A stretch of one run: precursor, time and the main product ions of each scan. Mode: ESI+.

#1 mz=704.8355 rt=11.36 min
117.0951 58.8 / 380.2497 55.2 / 389.2547 71.8 / 409.2693 75.2 / 438.2921 81.3 / 447.2967 98.0 / 467.3122 84.7 / 496.3329 69.4 / 505.3371 88.4 / 525.3540 57.8 / 563.3793 74.3 / 621.4211 87.4 / 679.4627 100.0 / 701.8162 58.7

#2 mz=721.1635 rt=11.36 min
117.0953 4.5 / 402.2632 3.3 / 409.2710 3.8 / 431.2834 5.2 / 438.2908 4.5 / 447.2955 4.6 / 460.3026 4.0 / 467.3121 3.7 / 489.3243 4.3 / 491.3209 3.2 / 496.3341 3.4 / 518.3469 3.4 / 679.4630 3.9 / 721.1640 100.0

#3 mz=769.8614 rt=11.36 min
117.0951 3.4 / 175.1371 4.3 / 409.2709 3.1 / 417.2684 3.2 / 446.2917 3.6 / 475.3113 4.3 / 505.3370 3.2 / 533.3522 3.1 / 562.3726 3.4 / 679.4594 3.4 / 721.1588 3.4 / 737.5037 3.3 / 753.4976 3.4 / 769.8626 100.0

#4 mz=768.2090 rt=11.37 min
117.0952 80.1 / 175.1366 46.2 / 233.1788 49.2 / 447.2931 56.8 / 475.3101 74.4 / 504.3295 52.0 / 505.3365 59.8 / 621.4229 49.8 / 679.4633 46.7 / 721.1659 46.4 / 737.5043 46.4 / 764.8527 60.9 / 765.1904 100.0 / 765.5228 76.8

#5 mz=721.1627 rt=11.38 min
117.0954 4.2 / 402.2633 3.8 / 409.2703 3.9 / 431.2822 4.4 / 433.2792 3.8 / 438.2913 5.0 / 447.2952 4.2 / 460.3033 5.0 / 467.3118 3.7 / 489.3256 4.3 / 505.3354 3.8 / 665.4463 3.6 / 679.4619 3.6 / 721.1638 100.0

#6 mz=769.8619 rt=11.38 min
409.2709 3.8 / 438.2910 3.5 / 446.2892 4.7 / 447.2952 4.0 / 467.3127 4.3 / 475.3109 3.8 / 496.3328 3.9 / 504.3321 4.8 / 505.3353 4.2 / 533.3510 4.0 / 563.3781 3.8 / 679.4650 3.8 / 737.5062 4.0 / 769.8619 100.0

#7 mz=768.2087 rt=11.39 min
99.0841 68.2 / 117.0952 93.3 / 175.1374 82.9 / 389.2541 69.8 / 446.2892 85.0 / 447.2957 74.7 / 475.3063 70.6 / 504.3326 85.5 / 505.3373 69.2 / 679.4587 74.7 / 737.5000 84.9 / 764.8522 70.4 / 765.1897 100.0 / 765.5242 89.2

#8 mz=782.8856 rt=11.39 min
99.0840 48.9 / 117.0954 100.0 / 175.1372 70.3 / 438.2910 42.2 / 439.2812 47.9 / 447.2932 43.1 / 468.3036 37.2 / 497.3238 50.2 / 526.3442 40.4 / 555.3668 46.0 / 621.4234 43.4 / 679.4632 46.9 / 737.5046 51.6 / 739.4842 40.5

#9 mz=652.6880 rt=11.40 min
117.0938 4.0 / 133.0906 5.0 / 393.2132 3.6 / 409.2705 5.2 / 438.2923 4.9 / 447.2909 4.0 / 460.3044 4.2 / 467.3177 6.6 / 496.3300 5.4 / 505.3298 3.6 / 525.3558 6.3 / 540.3618 3.9 / 554.3754 4.1 / 652.6890 100.0

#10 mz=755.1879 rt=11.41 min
117.0954 5.3 / 175.1364 4.7 / 438.2942 5.3 / 447.2970 4.7 / 453.2983 5.5 / 467.3132 5.6 / 482.3190 5.8 / 511.3405 5.4 / 706.1553 4.5 / 706.4884 8.2 / 706.8199 4.9 / 735.8394 4.7 / 737.5050 4.8 / 755.1880 100.0

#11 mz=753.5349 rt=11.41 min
117.0953 41.4 / 175.1367 28.4 / 419.2627 26.3 / 424.2754 28.4 / 453.2988 26.3 / 482.3198 29.7 / 706.1541 47.1 / 706.4854 41.0 / 706.8229 34.2 / 737.5030 26.4 / 750.1800 65.7 / 750.5137 100.0 / 750.8492 57.1 / 751.1848 33.2

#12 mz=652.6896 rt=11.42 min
117.0947 4.0 / 389.2602 4.6 / 409.2672 3.3 / 438.2966 4.0 / 438.7910 3.9 / 467.3086 4.7 / 467.8172 5.9 / 496.3347 3.7 / 518.3413 4.1 / 525.3514 5.5 / 554.3693 4.4 / 625.3748 4.2 / 649.4377 3.2 / 652.6896 100.0

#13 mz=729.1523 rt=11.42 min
117.0951 4.2 / 175.1377 3.5 / 706.1547 84.4 / 706.4901 100.0 / 706.8224 59.5 / 707.1578 30.7 / 707.4916 14.3 / 707.8202 4.0 / 710.9747 3.9 / 725.5020 11.1 / 725.8342 12.0 / 726.1642 5.8 / 726.4994 4.1 / 727.4721 5.4

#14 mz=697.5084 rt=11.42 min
117.0955 84.6 / 175.1373 69.0 / 389.2545 68.4 / 409.2712 66.6 / 438.2926 67.3 / 447.2973 100.0 / 467.3164 57.0 / 496.3318 52.0 / 505.3379 83.9 / 563.3795 58.0 / 621.4216 57.0 / 679.4656 65.2 / 695.4830 65.1 / 695.7318 56.8

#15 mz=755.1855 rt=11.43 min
117.0951 5.6 / 395.2538 4.4 / 424.2757 4.6 / 438.2888 4.9 / 447.2965 4.3 / 453.2954 5.7 / 482.3157 4.9 / 511.3372 4.7 / 706.1529 5.6 / 706.4879 6.8 / 706.8219 3.5 / 709.4735 3.7 / 737.5032 4.1 / 755.1866 100.0

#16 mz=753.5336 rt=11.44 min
117.0954 54.9 / 175.1357 54.0 / 409.2708 45.6 / 424.2791 47.3 / 447.2959 42.8 / 467.3103 45.3 / 482.3159 44.9 / 540.3603 43.8 / 706.1547 73.9 / 706.4858 69.6 / 706.8185 45.7 / 737.5044 48.5 / 750.5110 100.0 / 750.8450 59.0

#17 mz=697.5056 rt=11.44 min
117.0957 79.1 / 175.1369 65.7 / 389.2516 89.5 / 409.2677 87.5 / 438.2920 100.0 / 447.2964 91.5 / 467.3130 82.4 / 496.3328 70.8 / 505.3370 87.3 / 563.3766 63.9 / 621.4205 67.5 / 679.4631 63.8 / 695.4783 72.1 / 695.7236 65.5

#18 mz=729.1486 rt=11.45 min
117.0958 3.5 / 175.1377 3.6 / 706.1526 87.7 / 706.4875 100.0 / 706.8203 65.7 / 707.1581 36.3 / 707.4872 13.7 / 707.8211 4.2 / 725.4980 16.6 / 725.8322 22.1 / 726.1681 13.4 / 726.5012 7.5 / 726.8350 3.1 / 727.4792 6.4

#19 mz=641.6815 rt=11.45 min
117.0956 4.3 / 438.2895 4.0 / 460.8065 4.3 / 467.3137 5.1 / 467.8154 4.9 / 505.3227 6.3 / 518.8544 3.8 / 525.3516 6.1 / 525.8504 4.4 / 547.3699 4.2 / 554.3787 3.8 / 583.3928 5.5 / 639.3958 4.2 / 641.6805 100.0

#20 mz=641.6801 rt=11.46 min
133.0911 4.7 / 389.2490 5.3 / 403.2487 3.9 / 453.2918 3.9 / 467.3095 6.6 / 496.3307 7.5 / 505.3273 5.3 / 525.3605 4.9 / 525.8496 3.9 / 554.3753 5.9 / 563.3696 5.2 / 592.3864 3.8 / 639.4002 4.3 / 641.6808 100.0

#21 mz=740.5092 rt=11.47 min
117.0950 6.9 / 175.1373 6.8 / 409.2723 5.8 / 431.2854 5.6 / 438.2876 6.7 / 460.2991 5.9 / 467.3108 8.5 / 489.3216 6.5 / 496.3329 7.3 / 720.8282 20.1 / 721.1633 20.9 / 721.4975 11.7 / 737.4994 7.5 / 740.5092 100.0

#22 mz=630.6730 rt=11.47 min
90.9802 2.9 / 99.0842 3.3 / 158.9677 4.1 / 226.9540 11.3 / 402.2578 3.0 / 447.2888 3.4 / 460.3047 3.1 / 461.2964 3.2 / 467.3073 3.9 / 496.3284 3.0 / 525.3565 4.2 / 576.8868 3.3 / 627.1697 3.1 / 630.6746 100.0

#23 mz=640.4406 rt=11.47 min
389.2500 61.6 / 409.2696 75.3 / 438.2873 92.3 / 447.2794 67.9 / 467.3119 63.7 / 489.3203 64.5 / 505.3323 74.6 / 525.3549 84.2 / 554.3774 84.5 / 563.3631 81.7 / 637.1910 100.0 / 637.4285 78.9 / 638.1848 67.9 / 638.4284 60.2

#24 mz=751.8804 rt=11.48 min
117.0949 92.6 / 409.2695 66.0 / 424.2741 82.6 / 438.2897 77.0 / 447.2940 67.2 / 453.2954 100.0 / 467.3111 81.5 / 482.3162 96.6 / 496.3333 70.1 / 511.3353 72.0 / 540.3552 70.8 / 621.4193 67.4 / 651.4282 65.3 / 706.4890 69.5

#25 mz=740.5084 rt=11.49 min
117.0954 7.0 / 409.2660 5.2 / 431.2806 7.0 / 433.2771 5.0 / 438.2911 5.4 / 447.2937 5.8 / 460.3014 5.9 / 467.3090 5.4 / 489.3204 5.0 / 720.8271 10.2 / 721.1592 9.6 / 721.4942 6.4 / 737.4984 4.9 / 740.5088 100.0

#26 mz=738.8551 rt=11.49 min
117.0940 21.6 / 175.1353 19.7 / 431.2816 18.0 / 438.2894 16.8 / 447.2919 18.6 / 460.3047 17.2 / 467.3092 18.0 / 679.4556 17.2 / 720.8271 23.3 / 721.1661 20.4 / 735.4999 71.2 / 735.8364 100.0 / 736.1725 64.1 / 736.5010 36.8

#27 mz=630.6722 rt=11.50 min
158.9668 6.4 / 175.1397 2.7 / 226.9555 12.3 / 402.2623 4.2 / 409.2659 4.5 / 438.2913 3.3 / 447.2992 3.3 / 454.2837 2.9 / 467.3108 3.4 / 490.3150 3.2 / 496.3292 5.0 / 525.8519 3.6 / 554.3672 4.2 / 630.6741 100.0

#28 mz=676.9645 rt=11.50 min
117.0940 32.0 / 467.3140 24.6 / 496.3228 21.3 / 511.3362 24.7 / 526.3471 33.0 / 548.3558 20.8 / 554.3718 21.3 / 555.3647 19.9 / 674.4479 71.3 / 674.6979 100.0 / 674.9500 92.9 / 675.1966 41.3 / 675.4504 41.8 / 676.9597 30.2

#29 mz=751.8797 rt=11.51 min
117.0943 79.5 / 175.1360 75.0 / 380.2487 79.2 / 395.2527 77.0 / 409.2699 67.9 / 419.2628 66.9 / 424.2728 88.7 / 438.2896 86.1 / 447.2929 79.7 / 453.2924 100.0 / 467.3113 81.6 / 482.3169 88.4 / 505.3333 68.4 / 737.5014 82.8

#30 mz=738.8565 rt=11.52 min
117.0946 52.1 / 409.2677 44.6 / 431.2815 37.7 / 438.2880 38.9 / 447.2920 47.5 / 460.3032 47.4 / 467.3114 43.8 / 489.3225 44.9 / 679.4565 43.7 / 723.4862 42.3 / 735.5010 84.0 / 735.8336 100.0 / 736.1719 60.2 / 736.4984 47.2

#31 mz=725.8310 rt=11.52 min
117.0948 8.4 / 409.2671 8.3 / 438.2907 11.5 / 447.2946 9.2 / 467.3079 11.1 / 505.3326 8.4 / 679.4567 11.3 / 706.1487 54.1 / 706.4834 61.9 / 706.8182 34.6 / 707.1571 15.3 / 722.1606 10.4 / 722.4922 8.4 / 725.8322 100.0

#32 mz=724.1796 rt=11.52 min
117.0949 4.9 / 447.2940 5.2 / 496.3290 4.5 / 679.4596 5.1 / 706.1484 19.1 / 706.4834 20.9 / 706.8174 9.8 / 720.8251 71.7 / 721.1596 100.0 / 721.4932 66.7 / 721.8285 33.7 / 722.1620 14.9 / 722.2289 4.9 / 722.4861 7.9

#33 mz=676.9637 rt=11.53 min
117.0947 53.9 / 439.2763 46.2 / 446.2895 35.7 / 497.3167 41.5 / 525.3456 35.3 / 526.3500 46.1 / 541.3555 34.9 / 584.3837 43.1 / 674.4490 82.3 / 674.6987 100.0 / 674.9488 78.8 / 675.2028 51.2 / 675.4514 64.7 / 676.9616 46.8

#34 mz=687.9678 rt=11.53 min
117.0944 79.7 / 175.1349 93.8 / 438.2881 65.9 / 447.2935 83.1 / 467.3056 55.0 / 667.4489 73.3 / 679.4655 64.9 / 684.7094 87.5 / 684.9616 84.0 / 685.2162 58.2 / 685.4507 100.0 / 685.9554 78.8 / 686.1222 54.4 / 686.4516 86.1

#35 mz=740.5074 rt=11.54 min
117.0945 4.4 / 402.2612 4.1 / 409.2688 5.1 / 431.2808 4.3 / 433.2776 4.1 / 438.2872 4.8 / 447.2930 4.6 / 460.3011 5.1 / 467.3104 4.5 / 489.3235 5.0 / 518.3431 4.5 / 679.4581 4.2 / 737.4982 5.0 / 740.5076 100.0

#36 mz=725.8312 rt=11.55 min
409.2685 7.7 / 438.2907 7.0 / 447.2921 6.4 / 467.3101 10.7 / 496.3289 8.0 / 505.3344 5.9 / 525.3506 5.8 / 563.3774 5.4 / 621.4150 5.8 / 679.4622 7.1 / 706.1497 21.0 / 706.4854 26.6 / 706.8194 15.2 / 725.8318 100.0

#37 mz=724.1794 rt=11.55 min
389.2526 9.9 / 438.2885 10.7 / 447.2937 10.5 / 467.3094 11.0 / 505.3329 9.9 / 679.4590 10.4 / 706.1495 23.2 / 706.4825 19.1 / 706.8189 9.0 / 720.8251 66.1 / 721.1603 100.0 / 721.4955 61.5 / 721.8290 38.1 / 722.1646 12.1

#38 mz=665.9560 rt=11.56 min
226.9545 34.5 / 409.2673 25.0 / 438.2873 30.8 / 446.2867 26.2 / 447.2930 26.1 / 467.3069 32.9 / 496.3294 28.1 / 525.3526 30.5 / 663.4440 63.4 / 663.6899 100.0 / 663.9422 77.5 / 664.1920 34.3 / 664.4390 27.5 / 665.9581 74.0

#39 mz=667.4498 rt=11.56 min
117.0944 8.8 / 409.2724 7.3 / 417.2670 6.2 / 438.2879 6.7 / 467.3062 6.8 / 468.3020 8.3 / 504.3285 7.4 / 526.3436 6.2 / 562.3655 6.2 / 583.3908 6.3 / 663.9431 9.0 / 664.1989 8.1 / 664.4482 6.1 / 667.4467 100.0

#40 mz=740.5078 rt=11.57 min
117.0943 4.5 / 402.2600 3.8 / 409.2678 5.3 / 431.2795 4.2 / 438.2895 4.3 / 447.2927 4.0 / 460.3015 4.8 / 467.3106 4.7 / 489.3228 4.3 / 496.3301 3.5 / 518.3431 4.1 / 621.4190 3.6 / 737.5019 4.7 / 740.5074 100.0

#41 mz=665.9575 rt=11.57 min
226.9535 41.6 / 380.2471 24.6 / 467.3095 33.3 / 496.3300 35.4 / 525.3516 28.2 / 554.3728 22.8 / 577.3727 22.2 / 583.3870 28.9 / 621.4159 21.7 / 663.4438 46.3 / 663.6909 69.5 / 663.9438 58.2 / 664.4391 23.6 / 665.9530 100.0

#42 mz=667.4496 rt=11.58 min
133.0883 5.5 / 226.9527 9.7 / 409.2679 7.2 / 438.2874 5.5 / 446.2869 6.8 / 447.2954 6.4 / 467.3088 8.7 / 482.3121 5.6 / 519.3313 5.9 / 525.3509 9.4 / 526.3505 6.4 / 663.9474 8.5 / 664.1935 7.0 / 667.4474 100.0

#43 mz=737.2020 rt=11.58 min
117.0949 89.4 / 402.2613 75.0 / 409.2677 81.4 / 431.2824 90.7 / 438.2901 85.2 / 447.2932 79.8 / 460.3013 96.6 / 467.3108 100.0 / 489.3222 89.1 / 496.3303 73.6 / 518.3440 81.5 / 525.3510 68.0 / 621.4179 67.8 / 665.4442 69.6

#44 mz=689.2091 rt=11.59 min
117.0953 10.8 / 380.2445 9.4 / 389.2549 7.1 / 431.2786 7.2 / 438.2946 9.9 / 447.2950 9.6 / 496.3300 7.5 / 597.3435 6.8 / 612.4150 6.8 / 679.4716 7.0 / 686.8045 22.3 / 687.1411 35.0 / 687.4691 18.9 / 689.2079 100.0

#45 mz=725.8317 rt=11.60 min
380.2469 5.5 / 389.2531 6.2 / 409.2691 7.3 / 438.2896 10.1 / 447.2921 8.2 / 467.3099 9.1 / 496.3313 7.5 / 505.3338 5.6 / 525.3519 6.1 / 621.4183 5.5 / 679.4576 7.1 / 706.1506 6.5 / 706.4836 7.6 / 725.8322 100.0

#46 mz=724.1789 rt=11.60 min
117.0946 41.4 / 389.2518 41.0 / 409.2682 47.7 / 438.2883 54.2 / 447.2934 54.6 / 467.3100 55.7 / 496.3299 51.5 / 505.3345 46.3 / 563.3756 42.5 / 621.4180 51.3 / 679.4584 42.8 / 720.8258 73.4 / 721.1588 100.0 / 721.4940 59.4

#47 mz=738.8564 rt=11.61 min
117.0950 95.1 / 175.1360 89.8 / 402.2603 84.0 / 409.2681 79.7 / 431.2808 100.0 / 433.2765 81.0 / 438.2897 97.9 / 447.2926 87.8 / 460.3024 95.0 / 467.3103 83.5 / 489.3223 95.1 / 496.3316 77.2 / 679.4599 88.2 / 723.4823 74.6

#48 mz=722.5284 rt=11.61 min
380.2477 48.1 / 389.2516 58.2 / 409.2682 76.5 / 438.2894 75.3 / 447.2928 75.1 / 467.3084 87.4 / 496.3311 78.1 / 505.3336 62.0 / 525.3511 60.9 / 554.3717 50.2 / 563.3767 63.7 / 621.4169 67.2 / 679.4575 67.6 / 720.8261 100.0

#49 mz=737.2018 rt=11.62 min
117.0944 68.4 / 175.1362 67.1 / 389.2538 66.1 / 402.2598 72.8 / 409.2681 71.9 / 431.2821 95.3 / 438.2876 93.0 / 447.2936 66.3 / 460.3021 92.9 / 467.3098 72.0 / 489.3209 100.0 / 518.3434 73.4 / 547.3635 72.3 / 679.4609 71.9

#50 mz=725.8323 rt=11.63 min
117.0946 4.3 / 380.2485 5.1 / 389.2516 5.8 / 409.2687 7.2 / 438.2888 8.4 / 447.2942 8.0 / 467.3100 8.5 / 496.3314 7.0 / 505.3342 5.7 / 525.3523 5.8 / 563.3767 5.3 / 621.4153 5.6 / 679.4567 7.0 / 725.8324 100.0

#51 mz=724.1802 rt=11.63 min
380.2482 64.5 / 389.2515 70.0 / 409.2679 89.7 / 438.2892 93.8 / 447.2928 100.0 / 467.3099 97.3 / 496.3303 77.3 / 505.3353 73.2 / 525.3517 67.7 / 563.3765 72.5 / 621.4172 73.0 / 679.4578 91.2 / 721.1603 70.5 / 721.4940 62.6

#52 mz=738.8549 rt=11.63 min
117.0946 75.2 / 175.1361 80.1 / 389.2543 72.7 / 431.2807 90.5 / 438.2883 80.3 / 447.2934 100.0 / 460.3020 76.6 / 467.3093 79.5 / 489.3220 89.5 / 496.3295 86.7 / 505.3359 78.5 / 621.4161 72.2 / 679.4595 84.7 / 736.7427 73.8

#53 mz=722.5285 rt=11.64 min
117.0946 58.8 / 380.2475 64.3 / 389.2518 67.3 / 409.2682 85.8 / 438.2892 89.2 / 447.2931 100.0 / 467.3101 99.7 / 496.3302 93.7 / 505.3357 74.4 / 525.3522 80.6 / 563.3757 59.3 / 621.4185 72.8 / 679.4590 88.7 / 720.8249 56.0

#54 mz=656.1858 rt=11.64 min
380.2463 5.3 / 417.2650 4.3 / 446.2894 3.8 / 453.2910 5.7 / 461.2901 4.2 / 475.3090 5.6 / 489.3190 4.2 / 511.3368 6.4 / 540.3510 4.3 / 563.3675 4.1 / 652.4282 3.9 / 652.6843 7.5 / 652.9337 7.5 / 656.1893 100.0

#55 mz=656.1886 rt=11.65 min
117.0942 5.3 / 409.2643 5.1 / 424.2719 5.9 / 439.2804 4.3 / 453.2912 5.0 / 482.3248 4.0 / 496.3295 4.6 / 518.3492 4.3 / 525.3492 5.0 / 569.3781 4.4 / 652.6818 6.1 / 652.9382 5.6 / 653.1901 5.3 / 656.1887 100.0

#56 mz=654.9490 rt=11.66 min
175.1343 26.0 / 409.2639 27.3 / 424.2747 26.3 / 453.2957 42.7 / 460.3026 33.1 / 496.3305 28.0 / 518.8510 29.3 / 540.3538 25.6 / 563.3712 40.8 / 634.4351 26.0 / 652.4312 94.2 / 652.6881 100.0 / 652.9394 90.7 / 653.1940 30.7

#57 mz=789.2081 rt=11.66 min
117.0947 4.5 / 157.1262 4.4 / 417.2629 3.8 / 446.2868 3.8 / 447.2924 4.3 / 467.3104 4.1 / 475.3058 4.2 / 496.3327 3.7 / 504.3259 3.8 / 525.3500 3.5 / 533.3503 3.7 / 562.3679 3.7 / 740.5084 4.2 / 789.2059 100.0

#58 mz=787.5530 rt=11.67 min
175.1367 65.4 / 388.2439 60.6 / 438.2877 72.0 / 467.3065 69.5 / 475.3065 70.0 / 496.3311 68.6 / 504.3303 84.4 / 505.3359 81.1 / 737.4962 66.5 / 740.1761 62.1 / 740.5076 81.2 / 784.1971 84.4 / 784.5365 100.0 / 784.8668 89.0

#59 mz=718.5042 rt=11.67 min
117.0942 99.4 / 175.1358 72.1 / 380.2466 56.5 / 389.2532 75.0 / 409.2680 77.0 / 438.2894 89.9 / 447.2928 98.3 / 467.3094 96.1 / 496.3314 100.0 / 505.3332 97.1 / 525.3513 68.6 / 563.3754 81.5 / 621.4183 82.2 / 679.4598 73.5

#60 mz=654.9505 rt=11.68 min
117.0968 36.4 / 395.2533 48.4 / 419.2646 36.7 / 447.2742 43.0 / 460.3017 43.0 / 467.3083 54.2 / 482.3144 38.9 / 518.3431 42.6 / 525.3462 36.1 / 554.3740 38.6 / 651.4276 38.9 / 652.4287 78.5 / 652.6887 100.0 / 652.9325 53.2

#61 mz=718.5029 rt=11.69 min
117.0945 78.8 / 175.1361 65.4 / 380.2470 60.6 / 389.2516 65.5 / 409.2680 77.5 / 438.2904 97.4 / 447.2935 87.1 / 467.3109 100.0 / 496.3309 79.9 / 505.3342 81.2 / 525.3507 53.9 / 563.3755 73.8 / 621.4166 70.6 / 679.4591 78.9

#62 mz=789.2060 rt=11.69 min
99.0839 3.9 / 117.0950 3.7 / 417.2660 3.8 / 438.2897 4.4 / 446.2869 4.3 / 447.2906 4.1 / 467.3090 4.5 / 475.3092 4.1 / 504.3257 3.6 / 533.3472 3.8 / 591.3902 3.6 / 737.4984 3.6 / 740.5040 4.9 / 789.2063 100.0

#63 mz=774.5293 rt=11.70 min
117.0939 5.5 / 438.2877 4.2 / 447.2927 3.9 / 453.2954 3.9 / 467.3110 4.6 / 482.3133 4.4 / 496.3296 5.0 / 511.3350 5.9 / 725.4965 11.5 / 725.8309 14.3 / 726.1655 6.9 / 754.8436 3.7 / 755.1821 4.9 / 774.5294 100.0

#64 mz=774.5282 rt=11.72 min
117.0939 5.3 / 395.2539 4.2 / 419.2652 4.2 / 424.2741 5.6 / 453.2936 5.8 / 467.3126 4.1 / 482.3147 7.2 / 511.3347 5.2 / 540.3563 3.9 / 725.4977 11.3 / 725.8325 12.6 / 726.1655 6.6 / 767.5070 4.2 / 774.5295 100.0

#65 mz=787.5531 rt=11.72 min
99.0845 55.5 / 117.0937 100.0 / 157.1242 57.8 / 175.1359 91.3 / 438.2905 56.2 / 446.2845 67.0 / 447.2913 55.1 / 467.3089 59.7 / 475.3059 84.9 / 496.3335 64.3 / 504.3261 68.4 / 533.3490 73.1 / 563.3709 54.2 / 737.4977 64.3

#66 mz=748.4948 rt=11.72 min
117.0947 3.1 / 725.4976 84.1 / 725.8325 100.0 / 726.1654 62.8 / 726.4999 32.3 / 726.8350 14.3 / 727.1712 5.4 / 744.8380 20.6 / 745.1744 18.2 / 745.5135 9.3 / 745.8407 6.8 / 746.1783 3.3

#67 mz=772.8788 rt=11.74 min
117.0945 67.5 / 175.1362 53.8 / 424.2730 53.4 / 447.2930 53.8 / 453.2938 54.8 / 467.3100 65.4 / 511.3377 56.7 / 540.3594 48.0 / 725.4948 100.0 / 725.8307 98.5 / 726.1622 61.4 / 769.5190 56.5 / 769.8602 75.6 / 770.1940 48.1

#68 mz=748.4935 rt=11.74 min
725.4968 94.7 / 725.8325 100.0 / 726.1667 69.8 / 726.5008 38.2 / 726.8325 14.2 / 727.1737 6.1 / 744.5020 4.5 / 744.8391 21.7 / 745.1749 27.4 / 745.5078 19.8 / 745.8384 10.9 / 746.1672 4.8

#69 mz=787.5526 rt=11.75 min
117.0945 65.2 / 175.1362 100.0 / 389.2515 61.0 / 409.2688 68.8 / 417.2665 76.2 / 438.2911 71.1 / 446.2875 66.2 / 467.3093 65.7 / 475.3069 82.8 / 533.3481 73.7 / 562.3723 60.7 / 621.4175 78.9 / 753.4963 60.9 / 785.5235 65.7

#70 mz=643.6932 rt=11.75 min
431.2759 34.8 / 467.3079 35.5 / 489.3246 48.9 / 496.3343 41.6 / 511.3352 36.7 / 541.3475 30.2 / 554.3790 36.0 / 570.3717 32.2 / 583.3904 31.9 / 640.4024 92.6 / 640.9147 100.0 / 641.4327 64.3 / 641.6797 63.6 / 641.9256 51.5

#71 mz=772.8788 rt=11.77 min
117.0944 66.7 / 175.1363 51.2 / 438.2900 57.3 / 453.2953 66.3 / 467.3094 59.5 / 482.3173 59.7 / 496.3320 50.8 / 511.3353 49.5 / 725.4949 93.2 / 725.8322 100.0 / 726.1727 69.0 / 737.5001 50.8 / 767.5087 48.0 / 769.8599 55.0

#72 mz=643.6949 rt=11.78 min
373.2379 26.4 / 438.2871 35.8 / 454.2831 26.0 / 467.3120 28.8 / 467.8066 28.9 / 496.3247 34.2 / 541.3462 27.2 / 554.3688 36.6 / 570.3700 25.9 / 640.4101 83.6 / 640.9113 100.0 / 641.4274 66.7 / 641.6786 26.5 / 641.9229 50.0

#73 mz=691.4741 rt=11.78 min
117.0947 35.6 / 226.9521 23.1 / 380.2551 22.7 / 438.2911 23.5 / 467.3083 21.8 / 583.3944 29.7 / 656.4391 20.6 / 678.4553 20.5 / 688.9550 89.9 / 689.2084 100.0 / 689.4573 80.1 / 689.7136 49.6 / 689.9579 37.1 / 691.4701 42.6

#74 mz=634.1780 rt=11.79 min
90.9813 3.5 / 158.9677 8.5 / 226.9543 27.2 / 438.2874 5.8 / 475.3119 2.8 / 496.3305 3.7 / 505.3387 2.7 / 533.3510 2.9 / 554.3691 4.4 / 630.6742 5.1 / 630.9297 2.7 / 631.4135 10.5 / 632.4048 5.1 / 634.1762 100.0

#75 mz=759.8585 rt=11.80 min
117.0947 6.5 / 409.2695 4.7 / 431.2796 5.0 / 438.2919 5.9 / 447.2914 4.6 / 460.3036 5.7 / 467.3105 5.8 / 489.3206 4.4 / 496.3319 4.8 / 518.3450 4.0 / 740.1741 8.7 / 740.5087 11.5 / 740.8484 5.9 / 759.8555 100.0

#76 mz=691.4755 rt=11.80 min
117.0933 23.8 / 175.1362 35.2 / 410.2597 27.1 / 432.2750 23.7 / 447.2836 23.7 / 526.3463 24.6 / 583.3947 27.5 / 670.9466 29.8 / 688.9583 58.6 / 689.2084 73.8 / 689.4568 100.0 / 689.7061 50.3 / 689.9588 24.5 / 691.4684 41.4

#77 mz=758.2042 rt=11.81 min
117.0946 47.3 / 175.1360 31.2 / 409.2689 31.7 / 431.2803 32.1 / 433.2787 28.6 / 438.2883 29.7 / 460.3042 30.7 / 737.5003 28.7 / 740.1697 38.1 / 740.5033 41.4 / 754.8502 73.9 / 755.1844 100.0 / 755.5194 76.7 / 755.8551 49.2

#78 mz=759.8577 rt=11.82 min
117.0948 6.2 / 409.2684 4.6 / 431.2814 4.5 / 438.2911 5.5 / 447.2932 3.9 / 460.3011 4.0 / 467.3100 5.0 / 489.3252 6.2 / 547.3674 4.3 / 679.4556 3.6 / 737.5061 3.9 / 740.1759 5.1 / 740.5076 5.3 / 759.8558 100.0

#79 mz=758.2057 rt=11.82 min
117.0951 66.1 / 175.1382 38.0 / 402.2600 45.2 / 431.2857 47.3 / 438.2909 34.5 / 447.2957 37.6 / 467.3135 45.3 / 496.3358 40.4 / 679.4609 35.7 / 737.4999 35.7 / 754.8511 75.0 / 755.1830 100.0 / 755.5200 80.3 / 755.8542 35.2

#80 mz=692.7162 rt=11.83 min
117.0938 9.1 / 175.1347 7.5 / 409.2645 8.0 / 417.2610 7.2 / 419.2657 8.0 / 438.2917 7.5 / 525.3508 11.5 / 533.3533 7.5 / 584.3881 7.1 / 621.4144 8.2 / 689.2130 11.1 / 689.4603 11.8 / 689.7135 7.6 / 692.7134 100.0

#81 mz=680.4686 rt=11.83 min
117.0944 19.4 / 446.2866 16.9 / 475.3098 13.9 / 505.3351 13.7 / 525.3538 16.1 / 526.3411 15.5 / 583.3938 15.9 / 677.4067 56.6 / 677.9520 50.7 / 678.2060 93.2 / 678.4537 100.0 / 678.7078 38.8 / 678.9540 22.3 / 680.4729 28.7

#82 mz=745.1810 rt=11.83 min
409.2690 6.7 / 438.2884 10.2 / 467.3118 9.0 / 496.3325 8.6 / 525.3535 8.3 / 679.4601 6.3 / 725.4982 37.3 / 725.8337 46.2 / 726.1673 26.8 / 726.5031 12.2 / 737.5023 7.4 / 741.5145 10.3 / 743.2533 7.0 / 745.1799 100.0

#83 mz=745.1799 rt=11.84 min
409.2706 7.9 / 438.2915 7.5 / 467.3107 8.6 / 496.3297 8.0 / 525.3545 6.5 / 563.3812 6.6 / 679.4595 6.7 / 725.4991 38.7 / 725.8347 37.1 / 726.1696 23.0 / 726.5007 9.2 / 737.5037 7.4 / 743.5078 6.7 / 745.1811 100.0

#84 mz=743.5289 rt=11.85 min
409.2707 8.1 / 438.2921 9.2 / 467.3102 10.1 / 496.3305 9.8 / 679.4597 9.4 / 725.4985 25.0 / 725.8335 26.5 / 726.1696 13.0 / 737.5014 8.7 / 740.1753 72.1 / 740.5085 100.0 / 740.8428 64.9 / 741.1776 36.3 / 741.5101 12.8

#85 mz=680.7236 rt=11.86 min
117.0955 19.9 / 175.1361 18.0 / 467.3110 22.4 / 475.3067 17.5 / 496.3326 24.9 / 504.3293 20.9 / 540.3632 18.0 / 562.3729 20.0 / 677.4080 45.4 / 677.9497 54.0 / 678.2058 85.6 / 678.4561 100.0 / 678.7045 38.7 / 680.7203 48.4

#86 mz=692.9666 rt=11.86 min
117.0957 6.9 / 226.9547 6.2 / 380.2496 5.9 / 438.2905 6.6 / 446.2847 6.1 / 467.3129 8.1 / 496.3299 7.0 / 526.3469 7.2 / 547.3649 6.7 / 554.3754 5.4 / 642.4305 5.7 / 689.4586 9.5 / 690.4647 5.4 / 692.9651 100.0

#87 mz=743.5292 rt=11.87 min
409.2701 15.6 / 438.2911 17.4 / 447.2931 16.2 / 467.3114 15.4 / 496.3339 14.2 / 679.4604 14.2 / 725.5000 31.2 / 725.8351 25.6 / 726.1674 13.5 / 737.5006 13.2 / 740.1760 59.2 / 740.5101 100.0 / 740.8436 60.3 / 741.1795 32.4

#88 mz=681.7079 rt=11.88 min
117.0959 7.4 / 424.2776 4.6 / 475.3123 4.6 / 482.3177 4.5 / 504.3338 4.6 / 511.3354 5.1 / 554.3698 4.4 / 555.3663 4.4 / 678.2072 15.3 / 678.4574 15.0 / 678.7032 6.4 / 678.9557 4.9 / 679.4551 5.4 / 681.7084 100.0

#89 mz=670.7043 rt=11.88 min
381.2378 4.9 / 424.2735 5.3 / 439.2770 6.5 / 446.2910 4.9 / 468.3061 4.9 / 511.3385 4.8 / 656.4400 7.6 / 666.9490 5.1 / 667.1979 30.4 / 667.4487 30.3 / 667.6986 20.4 / 667.9510 10.0 / 668.4454 5.3 / 670.7031 100.0

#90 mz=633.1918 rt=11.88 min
90.9830 15.1 / 158.9682 41.5 / 226.9553 100.0 / 313.2039 18.2 / 409.2664 15.7 / 432.2675 15.1 / 438.2943 19.6 / 461.2953 16.4 / 496.3306 22.9 / 496.8352 16.7 / 525.3534 15.9 / 583.3917 15.7 / 609.3795 16.1 / 631.4047 57.1

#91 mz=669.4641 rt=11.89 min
158.9691 14.0 / 226.9548 20.0 / 511.3383 9.4 / 555.3637 7.3 / 585.3895 7.7 / 665.9579 31.9 / 666.2065 42.8 / 666.4575 51.6 / 666.7090 33.9 / 666.9508 61.3 / 667.1959 100.0 / 667.4488 75.9 / 667.7040 54.2 / 667.9524 15.1

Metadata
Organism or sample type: Mus musculus
Instrument: impact
Extract: 50% methanol
Time: day 21 post-infection
Health: Chagas disease (infected)
Method: LC-MS C18 positive ESI, maXis Impact
Treatment: Trypanosoma cruzi infection (CL+Luc)
Infection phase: post
Material: feces
Latitude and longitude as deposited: 32.84 N, 117.26 W
